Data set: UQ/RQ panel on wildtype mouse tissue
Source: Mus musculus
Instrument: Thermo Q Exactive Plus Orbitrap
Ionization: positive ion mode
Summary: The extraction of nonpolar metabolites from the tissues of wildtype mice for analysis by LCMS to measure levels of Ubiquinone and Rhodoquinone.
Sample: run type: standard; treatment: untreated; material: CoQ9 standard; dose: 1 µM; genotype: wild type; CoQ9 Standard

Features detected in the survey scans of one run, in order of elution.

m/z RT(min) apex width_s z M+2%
945.722 9.59 3.3e4 2 - -
890.660 9.59 3.3e4 4 - -
801.596 9.59 3.1e4 4 - -
872.765 9.59 2.7e4 1 - -
959.709 9.59 2.4e4 2 1 -
729.424 9.59 2.3e4 2 1 -
843.716 9.59 2.3e4 2 - -
963.727 9.59 2.2e4 7 - -
788.598 9.59 2.1e4 7 - -
948.712 9.59 2.0e4 2 - -
967.722 9.59 2.0e4 1 1 -
946.737 9.59 2.0e4 2 - -
659.528 9.59 2.0e4 3 - -
795.565 9.59 1.9e4 1 - -
781.578 9.59 1.9e4 1 - -
823.586 9.59 1.9e4 1 - -
902.703 9.59 1.8e4 1 - -
789.594 9.59 1.8e4 4 - -
611.602 9.59 1.7e4 2 - -
962.732 9.59 1.6e4 3 - -
833.595 9.59 1.6e4 1 - -
901.667 9.60 2.2e4 3 - -
969.729 9.60 2.0e4 1 - -
771.607 9.60 1.8e4 1 - -
638.606 9.60 2.2e4 9 - -
952.715 9.60 2.7e4 6 - -
737.535 9.60 2.2e4 2 - -
658.512 9.60 2.2e4 7 - -
829.623 9.60 2.0e4 7 - -
853.617 9.60 1.8e4 3 - -
789.603 9.60 1.7e4 1 - -
970.735 9.60 1.7e4 5 - -
673.497 9.60 1.6e4 1 - -
968.708 9.60 1.6e4 1 - -
786.584 9.61 2.0e4 2 - -
707.487 9.61 1.8e4 4 - -
965.722 9.61 1.8e4 3 - -
645.457 9.61 1.6e4 2 - -
872.759 9.61 2.6e4 1 - -
723.503 9.61 1.6e4 2 - -
770.607 9.61 1.7e4 5 - -
833.604 9.61 1.5e4 4 - -
703.400 9.62 1.9e4 3 - -
904.676 9.62 1.7e4 3 - -
945.731 9.62 3.1e4 3 - -
947.682 9.62 3.0e4 2 - -
890.656 9.62 2.7e4 1 - -
957.709 9.62 2.1e4 9 - -
856.655 9.62 2.1e4 4 - -
969.722 9.62 2.0e4 5 - -
810.571 9.62 2.0e4 2 - -
859.691 9.62 1.9e4 2 - -
838.615 9.62 1.9e4 2 - -
861.625 9.62 1.8e4 5 - -
659.518 9.62 1.8e4 1 - -
737.544 9.62 1.8e4 1 - -
721.499 9.62 1.7e4 16 - -
900.783 9.62 1.6e4 3 - -
674.500 9.62 1.5e4 4 - -
801.598 9.62 3.2e4 6 - -
785.579 9.62 3.2e4 2 - -
842.699 9.62 2.9e4 13 - -
950.686 9.62 2.4e4 5 - -
843.719 9.62 2.2e4 4 - -
877.745 9.62 2.2e4 7 - -
955.734 9.62 2.1e4 2 - -
793.575 9.62 2.0e4 3 - -
600.610 9.62 2.0e4 8 - -
961.703 9.62 2.0e4 3 - -
847.630 9.62 1.8e4 2 - -
675.493 9.62 1.8e4 2 - -
642.373 9.62 1.6e4 9 - -
815.635 9.62 1.6e4 2 - -
839.657 9.63 3.1e4 2 - -
649.444 9.63 2.7e4 7 - -
797.576 9.63 2.2e4 1 - -
888.754 9.63 2.2e4 1 - -
827.599 9.63 2.2e4 2 - -
619.444 9.63 2.1e4 3 - -
795.599 9.63 1.9e4 1 - -
948.699 9.63 1.9e4 1 - -
904.653 9.63 1.8e4 1 - -
703.418 9.63 1.5e4 3 - -
903.670 9.63 2.9e4 2 - -
673.486 9.63 2.1e4 6 - -
633.459 9.63 1.6e4 1 - -
635.458 9.63 2.0e4 6 - -
902.710 9.63 1.9e4 1 - -
903.646 9.64 3.1e4 2 - -
723.508 9.64 1.8e4 5 - -
843.701 9.64 1.8e4 1 - -
648.475 9.64 1.5e4 4 - -
629.477 9.64 2.3e4 8 - -
901.681 9.64 2.1e4 1 - -
872.760 9.65 3.1e4 7 - -
785.578 9.65 2.8e4 1 - -
942.716 9.65 2.7e4 2 - -
797.567 9.65 2.3e4 1 - -
930.674 9.65 2.1e4 4 - -
769.603 9.65 1.8e4 1 - -
776.576 9.65 1.6e4 2 - -
670.427 9.65 1.6e4 6 - -
975.745 9.65 1.5e4 1 - -
791.548 9.65 1.5e4 4 - -
811.576 9.65 3.5e4 9 - -
945.716 9.65 3.2e4 2 - -
888.751 9.65 2.6e4 2 - -
967.716 9.65 2.1e4 3 - -
795.588 9.65 2.0e4 2 - -
809.585 9.65 1.9e4 4 - -
761.579 9.65 1.6e4 4 - -
687.435 9.65 1.5e4 2 - -
825.598 9.65 2.1e4 7 1 -
874.804 9.65 1.9e4 2 - -
781.600 9.65 1.7e4 3 1 -
757.598 9.65 1.7e4 1 - -
621.436 9.65 2.8e4 4 - -
645.446 9.65 2.0e4 2 - -
845.609 9.65 1.8e4 6 - -
879.746 9.66 2.9e4 1 - -
954.737 9.66 2.1e4 5 - -
946.731 9.66 2.0e4 3 - -
827.612 9.66 1.9e4 2 - -
767.534 9.66 1.7e4 2 - -
642.515 9.66 1.7e4 4 - -
802.588 9.66 1.6e4 2 - -
769.593 9.66 1.7e4 1 - -
926.719 9.66 3.0e4 2 - -
657.511 9.66 2.1e4 5 - -
737.546 9.67 2.2e4 3 - -
948.718 9.67 1.6e4 1 - -
856.652 9.67 1.6e4 2 - -
839.666 9.68 3.4e4 5 1 -
787.584 9.68 3.3e4 2 - -
947.692 9.68 3.0e4 3 - -
783.598 9.68 2.8e4 3 - -
837.599 9.68 2.7e4 3 - -
677.483 9.68 2.4e4 2 - -
757.584 9.68 2.2e4 2 - -
619.438 9.68 2.2e4 3 - -
942.726 9.68 2.1e4 1 - -
688.529 9.68 2.1e4 3 - -
771.607 9.68 2.1e4 3 - -
954.727 9.68 2.1e4 2 - -
959.711 9.68 2.1e4 3 - -
859.681 9.68 2.0e4 3 - -
631.563 9.68 2.0e4 7 - -
864.640 9.68 2.0e4 3 - -
961.720 9.68 1.9e4 4 1 -
795.604 9.68 1.9e4 1 - -
605.423 9.68 1.9e4 3 - -
930.661 9.68 1.8e4 1 - -
878.749 9.68 1.8e4 2 - -
851.601 9.68 1.7e4 1 - -
965.726 9.68 1.7e4 2 - -
732.549 9.68 1.7e4 4 - -
815.632 9.68 1.6e4 2 - -
797.632 9.68 2.4e4 2 - -
890.660 9.68 2.4e4 1 - -
645.455 9.68 1.9e4 2 - -
904.678 9.68 1.6e4 3 - -
788.599 9.68 2.3e4 5 1 -
853.610 9.68 1.9e4 2 - -
638.619 9.68 1.6e4 2 - -
716.551 9.68 1.6e4 5 1 -
737.532 9.68 1.6e4 3 - -
792.595 9.68 1.6e4 4 - -
769.607 9.69 2.2e4 1 - -
610.600 9.69 3.4e4 7 1 -
621.430 9.69 2.7e4 2 - -
955.729 9.69 1.8e4 2 - -
746.563 9.69 1.6e4 5 - -
903.652 9.69 2.4e4 1 - -
752.507 9.69 2.3e4 5 - -
600.608 9.69 1.7e4 2 - -
672.536 9.69 1.6e4 1 - -
838.620 9.69 1.5e4 1 - -
899.750 9.70 3.5e4 1 - -
677.473 9.70 2.2e4 1 - -
757.594 9.70 1.7e4 1 - -
965.738 9.70 1.7e4 1 - -
608.387 9.70 1.7e4 1 - -
906.676 9.70 3.0e4 1 - -
679.478 9.70 3.0e4 30 - -
676.450 9.70 2.2e4 2 - -
810.583 9.70 2.1e4 3 - -
903.679 9.70 1.8e4 1 - -
799.583 9.70 1.7e4 2 - -
769.592 9.70 1.5e4 3 - -
888.785 9.71 2.8e4 2 - -
928.742 9.71 2.0e4 1 - -
758.574 9.71 1.7e4 1 - -
787.599 9.71 2.6e4 1 - -
789.622 9.71 3.2e4 2 1 -
651.450 9.71 2.2e4 2 - -
926.750 9.71 2.0e4 1 - -
823.635 9.71 1.7e4 1 - -
800.618 9.71 1.7e4 1 - -
771.619 9.71 1.6e4 1 - -
770.608 9.71 1.6e4 2 - -
